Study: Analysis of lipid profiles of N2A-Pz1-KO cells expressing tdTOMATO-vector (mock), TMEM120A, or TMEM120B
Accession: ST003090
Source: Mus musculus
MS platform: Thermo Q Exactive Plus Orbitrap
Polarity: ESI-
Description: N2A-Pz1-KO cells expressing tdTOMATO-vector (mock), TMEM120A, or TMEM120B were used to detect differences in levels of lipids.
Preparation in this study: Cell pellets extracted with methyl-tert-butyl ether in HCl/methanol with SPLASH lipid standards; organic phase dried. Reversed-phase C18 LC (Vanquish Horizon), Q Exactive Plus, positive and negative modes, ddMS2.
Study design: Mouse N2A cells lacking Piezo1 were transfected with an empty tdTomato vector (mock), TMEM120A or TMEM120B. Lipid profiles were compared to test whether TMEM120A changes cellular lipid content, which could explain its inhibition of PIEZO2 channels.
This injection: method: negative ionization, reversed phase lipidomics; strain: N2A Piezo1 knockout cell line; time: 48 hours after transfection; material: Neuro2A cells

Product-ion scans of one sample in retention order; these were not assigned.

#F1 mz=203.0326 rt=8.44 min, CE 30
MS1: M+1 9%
• 59.0138 → 9
• 97.0304 → 2
• 121.0295 → 100
• 174.9924 → 1
• 203.0339 → 3

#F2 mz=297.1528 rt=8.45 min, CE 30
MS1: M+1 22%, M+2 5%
• 67.0682 → 2
• 97.0288 → 4
• 183.0125 → 4
• 221.1707 → 2
• 253.2168 → 2
• 297.1530 → 100

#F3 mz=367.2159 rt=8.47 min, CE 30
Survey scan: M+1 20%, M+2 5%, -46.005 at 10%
• 59.0136 → 5
• 96.9601 → 14
• 97.0282 → 2
• 97.9051 → 2
• 121.0295 → 14
• 122.9768 → 2
• 202.9874 → 2
• 203.0329 → 7
• 234.9189 → 2
• 236.0298 → 2
• 287.8494 → 2
• 367.2160 → 100

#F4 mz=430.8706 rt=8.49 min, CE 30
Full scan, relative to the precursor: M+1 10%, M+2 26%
• 55.9520 → 44
• 59.0137 → 72
• 70.0215 → 44
• 79.0356 → 51
• 96.1074 → 42
• 97.0275 → 47
• 152.9963 → 100
• 165.1059 → 48
• 325.1815 → 59

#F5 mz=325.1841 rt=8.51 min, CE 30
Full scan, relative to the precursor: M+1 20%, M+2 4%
• 183.0120 → 4
• 325.1843 → 100

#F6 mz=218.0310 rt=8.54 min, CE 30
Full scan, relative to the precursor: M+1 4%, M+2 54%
• 59.0138 → 9
• 60.0171 → 5
• 60.0690 → 2
• 75.9195 → 2
• 86.0103 → 2
• 87.0067 → 3
• 97.0309 → 3
• 98.1327 → 2
• 136.9507 → 2
• 175.9957 → 4
• 218.0313 → 100

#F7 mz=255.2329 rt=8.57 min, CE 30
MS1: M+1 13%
• 97.0300 → 4
• 129.0557 → 2
• 255.2330 → 100

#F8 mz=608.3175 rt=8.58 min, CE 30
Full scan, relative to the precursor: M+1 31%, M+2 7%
• 59.0137 → 91
• 97.0287 → 14
• 141.0171 → 100
• 171.1023 → 8
• 267.0677 → 7
• 383.4135 → 7

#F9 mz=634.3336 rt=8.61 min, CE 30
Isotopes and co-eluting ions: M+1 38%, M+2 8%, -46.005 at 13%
• 59.0137 → 79
• 59.0666 → 4
• 64.9519 → 5
• 97.0322 → 14
• 141.0170 → 100
• 265.3345 → 5
• 277.8915 → 5
• 356.3384 → 6
• 396.1396 → 5
• 589.0770 → 5

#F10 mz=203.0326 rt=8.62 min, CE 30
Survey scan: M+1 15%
• 59.0137 → 9
• 97.0276 → 2
• 97.0331 → 2
• 121.0295 → 100
• 174.9926 → 1
• 177.9755 → 1
• 203.0353 → 6

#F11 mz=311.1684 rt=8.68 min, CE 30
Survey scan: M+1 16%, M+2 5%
• 90.0617 → 1
• 97.0310 → 2
• 183.0118 → 3
• 184.0204 → 1
• 224.1438 → 1
• 229.1763 → 1
• 293.2115 → 1
• 311.1686 → 100

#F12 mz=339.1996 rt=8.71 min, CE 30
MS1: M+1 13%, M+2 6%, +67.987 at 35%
• 96.9697 → 1
• 97.0272 → 2
• 97.0336 → 2
• 183.0124 → 3
• 241.0116 → 1
• 283.2640 → 2
• 339.2000 → 100

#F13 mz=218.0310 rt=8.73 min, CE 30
• 59.0137 → 5
• 60.0171 → 3
• 86.0105 → 2
• 87.0065 → 3
• 97.0296 → 2
• 158.0125 → 1
• 175.9960 → 2
• 200.0211 → 2
• 218.0312 → 100

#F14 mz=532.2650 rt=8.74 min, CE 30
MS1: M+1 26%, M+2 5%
• 95.0022 → 2
• 97.0321 → 5
• 154.8961 → 2
• 214.0488 → 4
• 237.9916 → 2
• 247.9352 → 2
• 253.2174 → 100
• 335.9790 → 2
• 450.2625 → 15
• 460.3412 → 2
• 513.5048 → 2

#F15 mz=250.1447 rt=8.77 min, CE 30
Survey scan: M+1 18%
• 72.7742 → 2
• 97.0320 → 1
• 250.1449 → 100

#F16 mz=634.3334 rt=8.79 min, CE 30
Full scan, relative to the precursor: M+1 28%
• 59.0137 → 94
• 97.0270 → 6
• 97.0335 → 6
• 141.0170 → 100
• 163.8527 → 3
• 253.2166 → 6
• 463.1360 → 3
• 478.2968 → 4

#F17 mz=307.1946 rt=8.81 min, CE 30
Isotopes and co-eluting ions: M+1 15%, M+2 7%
• 59.0139 → 1
• 72.9802 → 3
• 96.9601 → 27
• 235.1317 → 1
• 307.1950 → 100

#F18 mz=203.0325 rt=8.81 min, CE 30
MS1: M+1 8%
• 59.0137 → 10
• 97.0267 → 2
• 97.0321 → 2
• 121.0296 → 100
• 197.0504 → 1
• 203.0354 → 9

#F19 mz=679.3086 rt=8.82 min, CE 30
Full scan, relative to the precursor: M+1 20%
• 62.9064 → 12
• 78.9591 → 22
• 97.0277 → 17
• 152.9961 → 85
• 241.0120 → 54
• 281.2479 → 100
• 315.0500 → 34
• 323.8160 → 15
• 597.3048 → 93

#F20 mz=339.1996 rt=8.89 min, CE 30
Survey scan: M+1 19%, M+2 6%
• 97.0319 → 1
• 183.0119 → 4
• 339.1999 → 100

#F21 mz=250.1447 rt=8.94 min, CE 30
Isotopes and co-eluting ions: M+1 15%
• 97.0309 → 1
• 250.1449 → 100

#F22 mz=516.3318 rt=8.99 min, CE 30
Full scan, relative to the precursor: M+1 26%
• 97.0279 → 4
• 117.9779 → 4
• 134.9274 → 3
• 140.1072 → 4
• 152.9958 → 14
• 264.8426 → 4
• 288.2674 → 3
• 288.2924 → 100
• 362.8817 → 4
• 516.3318 → 21

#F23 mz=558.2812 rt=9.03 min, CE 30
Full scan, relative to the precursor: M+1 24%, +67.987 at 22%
• 53.0700 → 2
• 78.9592 → 3
• 84.9296 → 2
• 97.0281 → 3
• 196.0388 → 3
• 214.0484 → 4
• 279.2329 → 100
• 457.8786 → 3
• 476.2783 → 13

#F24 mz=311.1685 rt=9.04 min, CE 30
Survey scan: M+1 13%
• 160.9127 → 1
• 183.0122 → 3
• 213.1503 → 9
• 249.2244 → 1
• 252.0587 → 1
• 261.7178 → 1
• 269.2119 → 8
• 299.2690 → 1
• 311.1686 → 100

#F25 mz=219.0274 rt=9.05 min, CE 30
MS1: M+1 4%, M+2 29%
• 52.9275 → 1
• 57.9970 → 1
• 59.0137 → 2
• 87.0067 → 3
• 97.0323 → 1
• 114.1534 → 1
• 159.0083 → 3
• 201.0179 → 2
• 219.0280 → 100

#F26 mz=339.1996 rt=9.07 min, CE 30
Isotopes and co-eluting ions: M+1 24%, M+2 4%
• 97.0291 → 1
• 183.0118 → 3
• 184.0200 → 1
• 339.1998 → 100

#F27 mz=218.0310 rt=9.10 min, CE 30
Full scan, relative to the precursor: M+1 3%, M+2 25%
• 59.0136 → 4
• 60.0171 → 2
• 71.9595 → 4
• 71.9638 → 2
• 86.0103 → 1
• 87.0066 → 3
• 97.0312 → 2
• 130.0169 → 2
• 200.0206 → 2
• 218.0312 → 100

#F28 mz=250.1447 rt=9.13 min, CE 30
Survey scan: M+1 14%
• 72.7814 → 2
• 72.7865 → 1
• 72.7901 → 2
• 97.0322 → 1
• 206.1623 → 3
• 250.1449 → 100

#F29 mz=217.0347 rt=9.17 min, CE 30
• 59.0137 → 100
• 86.0103 → 1
• 90.9716 → 2
• 97.0313 → 2
• 121.0297 → 3
• 132.9817 → 2
• 147.1271 → 1
• 174.9926 → 38
• 217.0350 → 63

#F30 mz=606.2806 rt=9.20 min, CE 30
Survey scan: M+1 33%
• 58.9693 → 14
• 97.0318 → 30
• 196.0384 → 41
• 219.2439 → 17
• 283.2433 → 52
• 323.2580 → 17
• 327.2326 → 100
• 333.0313 → 15
• 343.3539 → 15
• 524.2794 → 63
• 583.2655 → 17
